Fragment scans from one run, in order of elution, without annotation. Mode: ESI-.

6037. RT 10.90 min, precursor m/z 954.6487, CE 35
m/z (Th):
198.7940 211.8691 216.2145 277.3348 292.9326 361.3477 389.1202 537.2337 587.0487 591.2160 649.0732 761.5024 776.5449 777.5431 819.5809 834.4350 891.6219 909.6459
I:
3.9 3.7 4.2 4.0 4.8 4.9 4.1 5.9 5.1 4.4 6.2 5.6 5.7 38.5 19.6 4.7 7.1 100.0

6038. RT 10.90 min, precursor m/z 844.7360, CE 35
m/z (Th):
115.8479 116.1097 129.0119 147.9734 279.2306 281.2475 283.9434 306.3681 327.0389 353.8322 430.2273 559.2166 585.2458 627.5153
I:
22.6 23.1 34.3 26.1 100.0 67.5 37.5 40.7 41.6 37.0 36.3 40.3 42.8 39.2

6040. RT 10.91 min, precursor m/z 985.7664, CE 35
m/z (Th):
99.0991 106.0156 107.0594 161.8197 271.8501 279.9221 581.8364 646.8693 903.5293 939.6399 946.5608
I:
25.5 32.9 27.6 38.6 47.7 42.9 48.9 56.0 59.8 100.0 57.9

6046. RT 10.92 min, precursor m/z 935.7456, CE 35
m/z (Th):
201.1873 326.0258 346.0532 621.0684
I:
71.7 69.7 66.9 100.0

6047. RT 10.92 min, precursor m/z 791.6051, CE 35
m/z (Th):
93.0702 94.0121 203.0319 211.2336 255.9160 274.1162 500.4341 627.5197 655.5494 745.5992
I:
4.0 5.7 7.0 7.7 8.5 8.1 8.2 27.1 100.0 62.6

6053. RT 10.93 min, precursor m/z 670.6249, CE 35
m/z (Th):
158.8115 195.8569 336.2183 347.8022 359.9766 397.3522 496.6568 546.0522 598.4938 624.4098
I:
92.6 88.0 80.8 91.4 99.1 99.0 87.2 96.4 92.1 100.0

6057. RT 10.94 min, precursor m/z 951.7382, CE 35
m/z (Th):
98.0315 100.9212 117.8989 121.1531 219.0935 226.0915 235.2289 254.2382 317.2950 349.9048 373.4620 681.9460 775.1001
I:
39.2 46.7 48.4 45.2 71.8 75.9 69.6 77.4 74.1 76.7 100.0 82.2 89.6

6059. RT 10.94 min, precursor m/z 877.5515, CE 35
m/z (Th):
100.9328 115.9199 609.5078 627.5182 699.5574 741.6044 831.6539
I:
3.4 2.4 5.0 5.3 100.0 75.0 66.0

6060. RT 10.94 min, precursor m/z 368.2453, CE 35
m/z (Th):
66.0626 98.8761 99.1328 108.1168 136.0493 168.2202 199.0664 224.0761 290.7820 296.0962 324.0917
I:
26.0 26.0 28.8 29.2 28.1 24.8 30.8 37.8 30.2 50.5 100.0

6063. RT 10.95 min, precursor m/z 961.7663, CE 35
m/z (Th):
106.0520 156.0178 161.9914 190.0886 365.9257 519.9357 618.4573 634.0839
I:
45.4 68.7 66.9 68.8 75.5 84.7 100.0 79.7

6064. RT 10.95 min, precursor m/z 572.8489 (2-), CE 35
m/z (Th):
142.9399 149.8332 164.9263 173.4068 174.9551 232.9133 241.1113 242.9422 249.5964 282.0898 286.1179 300.9000 355.5242 368.8884 422.7953 436.8716 595.7349 807.3547
I:
7.8 7.6 39.5 100.0 26.5 35.3 8.9 11.9 8.1 8.3 8.0 34.3 7.6 23.5 8.4 9.0 8.3 9.3

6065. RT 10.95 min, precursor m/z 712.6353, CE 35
m/z (Th):
88.8851 106.0317 122.0293 137.1253 265.2316 465.8250 553.3463 580.9921 600.6577
I:
91.2 79.7 76.1 74.9 100.0 75.8 95.5 79.2 81.8

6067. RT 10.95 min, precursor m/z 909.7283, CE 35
m/z (Th):
144.0219 250.7383 371.1750 437.8944 476.4200 477.6822 493.7802 631.7946
I:
67.4 80.6 74.8 79.0 87.3 90.1 81.1 100.0

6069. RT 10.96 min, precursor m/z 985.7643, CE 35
m/z (Th):
120.8577 121.9919 217.1484 241.1804 293.7101 585.9810 939.6385
I:
31.5 34.9 51.7 46.8 51.2 63.7 100.0

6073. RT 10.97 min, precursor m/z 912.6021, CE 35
m/z (Th):
105.9231 116.8871 174.0415 175.0668 194.9278 280.1583 410.1699 418.2690 467.1222 512.9686 531.8716 547.7825 745.5042 776.5488 783.3865 866.5964
I:
4.5 3.7 5.1 5.3 5.3 5.1 6.1 6.1 6.3 6.5 6.4 7.6 11.2 29.8 6.6 100.0

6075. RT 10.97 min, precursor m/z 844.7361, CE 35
m/z (Th):
119.9217 157.9511 167.9716 182.0385 182.9834 200.1549 279.2301 456.1953 517.7300 600.8181 627.5207 643.8812
I:
50.0 58.4 63.4 69.0 68.4 61.2 100.0 72.4 79.0 79.1 96.6 82.6

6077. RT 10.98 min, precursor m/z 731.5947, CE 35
m/z (Th):
89.9356 105.9988 114.0444 246.1829 461.3077 462.2882 463.2890 471.4057 535.6507 553.3400 595.3889 618.3563 685.4377 731.6013
I:
9.6 10.6 9.5 10.8 100.0 22.5 40.2 11.1 10.7 39.2 48.3 11.3 51.6 76.4

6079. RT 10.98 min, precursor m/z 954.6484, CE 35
m/z (Th):
105.9019 107.9440 252.0011 279.8109 334.9079 368.1752 606.5447 777.5430 819.5825 909.6459
I:
3.8 2.7 4.3 4.1 4.3 4.3 4.7 40.7 14.5 100.0

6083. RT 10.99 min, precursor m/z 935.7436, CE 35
m/z (Th):
104.1068 105.9132 105.9183 112.1079 124.0578 124.9840 162.2098 184.8416 341.3124 370.1599 392.1801 527.5600 594.5200
I:
49.9 47.9 45.2 51.5 61.2 48.2 75.0 69.0 87.0 78.9 79.0 100.0 87.2

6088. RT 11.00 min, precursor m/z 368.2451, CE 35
m/z (Th):
73.9439 131.9480 224.0759 283.8509 296.0981 317.0067 324.0915
I:
24.7 29.4 55.9 32.1 41.3 28.5 100.0

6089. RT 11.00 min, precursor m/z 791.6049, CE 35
m/z (Th):
103.0657 106.0789 113.0734 137.9961 196.1998 196.8254 270.0304 301.0639 436.3086 469.0377 531.1481 604.0347 627.5187 655.5500 655.8748 745.5980 778.0067 783.0892
I:
7.7 5.9 7.4 8.6 8.6 7.9 8.9 9.9 9.7 11.5 10.7 10.5 32.3 100.0 12.3 71.0 10.6 10.7

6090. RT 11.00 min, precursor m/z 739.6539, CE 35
m/z (Th):
83.9817 84.9071 106.0671 138.9855 178.1393 256.1758 309.6613 442.3229
I:
37.9 40.0 63.5 70.7 88.6 79.3 100.0 95.5

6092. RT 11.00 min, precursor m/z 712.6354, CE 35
m/z (Th):
174.9563 304.9146 440.8890 498.5785 529.7763
I:
64.4 100.0 33.3 28.8 24.6

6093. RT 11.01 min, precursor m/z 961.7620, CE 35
m/z (Th):
112.1090 115.9039 126.9213 134.0509 138.8682 162.0741 278.2838 326.4025 438.8068 446.1072 668.7640 791.9766 839.2381 918.2894
I:
50.8 66.9 64.5 65.4 70.2 91.5 86.0 92.1 90.1 100.0 93.5 98.4 94.0 97.2

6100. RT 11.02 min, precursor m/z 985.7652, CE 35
m/z (Th):
103.9539 144.1747 150.9259 188.1656 189.1643 214.8201 236.8586 248.2101 318.1797 328.1627 339.7609 343.8400 474.1059 523.0786 580.6755 744.2745
I:
50.1 59.2 57.3 64.5 64.3 73.2 91.3 68.5 66.7 72.4 86.5 81.6 76.4 91.0 81.4 100.0

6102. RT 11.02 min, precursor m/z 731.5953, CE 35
m/z (Th):
105.9960 139.1240 147.8326 154.1799 257.1514 332.1997 337.0404 338.8901 440.5038 461.3073 462.2877 463.2900 553.3412 595.3862 634.3318 676.0176 685.4379 731.6005
I:
10.3 6.9 7.6 7.6 8.0 8.4 7.2 9.6 8.0 100.0 22.9 30.2 42.9 37.8 7.6 8.8 52.1 64.9

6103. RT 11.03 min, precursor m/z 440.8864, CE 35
m/z (Th):
72.0109 117.1205 144.0986 146.9603 162.8828 174.9551 194.0367 203.9547 280.1510 304.9125
I:
5.3 4.9 5.4 37.2 5.4 100.0 5.2 5.1 4.8 67.5

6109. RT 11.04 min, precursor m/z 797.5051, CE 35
m/z (Th):
88.9596 99.9368 127.9622 363.9910 371.1329 411.1522 572.5238 619.4036 751.5009 794.2993
I:
6.8 6.8 9.2 13.3 10.4 10.9 12.5 100.0 45.0 15.6

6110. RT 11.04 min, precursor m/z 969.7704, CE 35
m/z (Th):
97.0622 101.0376 106.0774 120.9702 145.9880 155.9076 226.7520 253.7721 315.1398 337.2396 408.4889 486.4133 532.8008 674.7783
I:
43.9 76.7 65.2 64.2 65.0 67.1 72.4 84.3 87.0 77.2 95.7 100.0 90.1 91.8

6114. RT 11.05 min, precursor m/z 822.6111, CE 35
m/z (Th):
88.8853 109.9880 141.0826 196.2413 297.2107 310.1657 324.7897 387.3635 539.8007
I:
32.2 43.0 58.6 73.0 66.8 72.8 71.3 100.0 76.8

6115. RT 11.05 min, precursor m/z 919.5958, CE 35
m/z (Th):
115.9200 158.9743 609.5078 627.5157 741.5249 741.6038 873.6996
I:
2.2 2.8 4.5 2.7 2.4 100.0 37.2

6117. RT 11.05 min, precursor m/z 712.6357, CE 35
m/z (Th):
93.0557 106.0478 117.0354 174.9562 214.8273 304.9141 372.9015
I:
27.3 34.8 26.0 99.8 28.7 100.0 37.8

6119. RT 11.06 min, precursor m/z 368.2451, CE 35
m/z (Th):
68.9674 85.8679 156.9978 165.1223 199.0439 224.0762 296.0952 324.0913
I:
26.8 27.8 43.0 30.6 30.1 61.8 33.5 100.0

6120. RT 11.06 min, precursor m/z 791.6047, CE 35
m/z (Th):
152.8300 183.9767 183.9868 218.0406 461.6631 498.6887 627.5181 655.5493 666.3560 745.5988
I:
7.2 8.6 9.0 9.1 8.8 9.9 41.3 100.0 11.8 96.2

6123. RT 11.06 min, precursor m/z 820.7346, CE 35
m/z (Th):
96.0017 97.9072 105.9529 107.0019 109.0915 146.0092 236.8859 241.8905 290.1862 311.6628
I:
45.6 43.8 65.3 42.4 50.2 67.1 88.4 76.5 100.0 92.0

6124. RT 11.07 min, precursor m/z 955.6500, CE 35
m/z (Th):
131.0226 138.9811 162.0949 201.8754 257.9644 291.1868 420.7383 481.0157 573.8281 593.1944 637.7700 641.0681 776.5470 777.5439 819.5823 827.4713 891.6249 909.6462
I:
3.9 3.3 3.7 4.9 4.4 4.8 4.1 5.0 4.4 4.9 5.7 5.2 7.6 40.6 24.0 5.1 7.5 100.0

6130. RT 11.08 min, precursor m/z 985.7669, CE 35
m/z (Th):
106.0996 117.0156 144.1455 169.1697 183.9211 196.9528 232.7473 265.3172 273.2813 282.2096 404.2848 543.8787 817.7304 915.7356
I:
49.1 51.6 61.6 65.4 81.9 79.1 77.4 87.1 83.0 99.5 100.0 95.7 88.4 84.0

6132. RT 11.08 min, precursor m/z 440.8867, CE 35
m/z (Th):
146.9604 174.9551 203.8645 304.9123 340.9704
I:
29.3 100.0 5.2 80.4 5.2

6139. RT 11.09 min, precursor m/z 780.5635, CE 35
m/z (Th):
85.0700 89.9109 93.0733 98.9913 99.0199 114.9268 120.8372 214.0799 226.0186 304.9113 536.5132 719.8177
I:
24.1 20.3 26.9 22.8 23.8 33.5 34.0 39.9 46.6 100.0 50.1 51.6

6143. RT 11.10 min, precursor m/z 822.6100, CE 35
m/z (Th):
118.0304 133.1558 146.1613 147.8498 179.0003 259.1129 527.7744 615.0696 672.8596 816.1271
I:
62.0 60.7 70.1 60.6 98.3 88.5 93.7 98.8 90.6 100.0

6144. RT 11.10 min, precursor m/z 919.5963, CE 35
m/z (Th):
100.9329 115.9199 158.9743 609.5071 627.5151 741.6047 741.6821 873.7004
I:
3.8 2.4 3.8 5.1 3.4 100.0 2.5 50.0

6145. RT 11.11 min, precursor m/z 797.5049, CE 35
m/z (Th):
95.8724 106.9572 161.2000 170.0792 175.1092 180.0740 206.8355 248.2423 263.8354 303.8991 308.8494 312.9540 605.9694 619.4042 751.5001
I:
4.6 6.1 8.3 7.0 9.8 7.5 9.1 8.8 9.0 10.8 8.3 12.1 11.9 100.0 31.7

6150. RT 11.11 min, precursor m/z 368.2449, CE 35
m/z (Th):
208.9705 224.0757 324.0913
I:
38.2 59.5 100.0

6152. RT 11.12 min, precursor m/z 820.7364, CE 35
m/z (Th):
94.9627 96.0228 102.9982 111.0628 116.9152 162.9728 253.2158 301.0729 333.1050 409.9857 464.2812 557.5938 642.5370
I:
22.4 23.0 28.0 27.4 31.4 37.4 100.0 56.2 44.1 43.5 59.9 51.5 64.6

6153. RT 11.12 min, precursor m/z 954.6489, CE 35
m/z (Th):
263.0820 371.3942 393.9337 437.7385 601.7035 726.3331 759.5234 765.1537 774.5399 776.5449 777.5446 779.1527 801.5771 802.5782 819.5818 896.4451 901.8835 909.6462
I:
3.8 4.0 4.0 4.0 4.1 3.7 4.6 4.1 5.2 4.9 35.1 4.5 5.5 5.4 14.6 5.0 4.8 100.0

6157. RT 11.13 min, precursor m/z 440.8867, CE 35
m/z (Th):
93.0355 138.1285 146.9603 174.9551 184.1803 304.9122 328.8607 383.8701
I:
5.1 6.0 34.5 100.0 6.5 83.9 5.6 6.0

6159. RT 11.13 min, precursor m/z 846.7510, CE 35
m/z (Th):
90.0143 93.0947 106.1081 165.8522 181.9647 279.2318 281.2462 303.0911 312.0658 359.7002 400.2892 594.5935 761.6158
I:
20.1 20.6 28.3 34.1 39.0 55.3 100.0 38.8 45.7 39.0 41.8 45.3 60.4

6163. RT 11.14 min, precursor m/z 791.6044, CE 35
m/z (Th):
97.0586 102.9539 108.9615 156.1631 166.0667 193.1702 549.8093 627.5179 655.5497 745.3972 745.5992
I:
4.4 4.7 4.6 7.0 7.8 6.9 9.3 28.0 100.0 12.2 92.8

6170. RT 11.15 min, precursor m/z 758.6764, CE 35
m/z (Th):
93.0613 93.8585 104.1260 297.0098 316.9836 347.3883 675.8278 758.6766
I:
19.9 22.9 27.5 53.6 45.3 49.6 54.9 100.0

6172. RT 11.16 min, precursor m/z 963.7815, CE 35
m/z (Th):
106.0800 114.9530 132.9588 160.8654 173.9682 183.8400 206.8518 209.8580 265.1497 290.2917 329.9760 471.0907 597.3760 597.4315 681.6035 794.5538 916.5090 956.1268
I:
53.4 49.2 56.0 58.5 66.1 65.3 65.0 70.7 72.5 74.5 83.5 85.5 81.9 72.9 77.2 100.0 86.0 94.1

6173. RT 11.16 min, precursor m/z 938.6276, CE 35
m/z (Th):
111.0646 119.8416 150.0339 169.9674 172.0543 283.8884 338.9403 892.6233
I:
6.8 6.0 7.5 7.2 8.6 8.0 10.8 100.0

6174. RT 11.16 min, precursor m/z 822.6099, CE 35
m/z (Th):
120.9429 122.9852 141.1198 144.9791 157.8206 173.9994 176.0809 344.8205 482.3182 485.7373 643.1709 653.8519
I:
44.3 51.9 49.4 48.8 62.1 55.8 55.5 66.5 71.4 68.4 85.8 100.0

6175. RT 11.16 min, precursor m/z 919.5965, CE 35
m/z (Th):
100.9328 158.9742 609.5115 627.5190 741.6036 873.6998
I:
2.5 3.4 2.0 2.9 100.0 29.0

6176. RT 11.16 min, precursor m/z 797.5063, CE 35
m/z (Th):
97.8826 99.0293 147.8238 172.1654 203.7769 217.8918 223.8000 390.7405 497.0145 613.3026 619.4045 627.5172 736.9668 751.5011
I:
7.0 5.4 9.9 10.5 12.6 11.6 10.9 11.6 13.6 13.0 100.0 30.5 15.6 59.6

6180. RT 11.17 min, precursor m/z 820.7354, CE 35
m/z (Th):
92.0636 97.8769 114.8801 151.0216 164.9409 177.8975 178.8397 194.1289 250.9376 375.2705 397.0795 430.9489 488.9950 549.0178 591.3920
I:
41.5 38.3 42.4 56.0 61.8 66.7 72.9 76.7 79.7 74.8 75.8 78.4 78.2 90.7 100.0

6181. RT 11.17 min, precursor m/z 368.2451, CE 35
m/z (Th):
72.0751 160.9153 224.0754 296.0968 324.0915 325.3690 326.8048
I:
22.4 24.6 25.3 56.0 100.0 26.2 23.9

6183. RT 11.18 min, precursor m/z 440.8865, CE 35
m/z (Th):
76.9089 146.9602 167.1808 174.9551 176.1562 294.9174 304.9125
I:
4.8 31.6 5.5 100.0 5.4 5.1 84.3

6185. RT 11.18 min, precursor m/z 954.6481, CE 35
m/z (Th):
117.0395 123.1132 160.0891 194.7954 444.9420 448.3788 461.1842 678.3534 777.5433 802.5697 819.5797 909.6457
I:
2.5 2.7 3.8 3.8 4.6 4.9 5.3 4.7 37.4 6.8 17.9 100.0

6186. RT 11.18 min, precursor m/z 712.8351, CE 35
m/z (Th):
119.8562 121.0671 135.0018 166.1530 167.9743 174.9564 175.1697 176.0036 213.1352 304.9149 440.8899
I:
14.8 14.1 15.5 15.1 20.2 56.8 16.3 16.8 17.4 100.0 33.9

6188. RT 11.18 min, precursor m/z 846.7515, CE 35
m/z (Th):
106.0543 168.9735 188.1781 224.0207 279.2310 281.2476 312.1888 375.0059 594.6114
I:
13.7 17.3 19.2 23.4 100.0 24.7 21.0 20.0 21.9

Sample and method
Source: Homo sapiens
Mass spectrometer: Obitrap ID-X Tribrid
Study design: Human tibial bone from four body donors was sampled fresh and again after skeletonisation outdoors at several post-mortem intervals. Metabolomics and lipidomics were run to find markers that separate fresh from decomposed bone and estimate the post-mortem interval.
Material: tibial bone
Method: HILIC, negative ESI, metabolomics
Decomposition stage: Fresh
Time: 2-10 days (fresh, pre-placement)
Clinical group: deceased body donor
Title: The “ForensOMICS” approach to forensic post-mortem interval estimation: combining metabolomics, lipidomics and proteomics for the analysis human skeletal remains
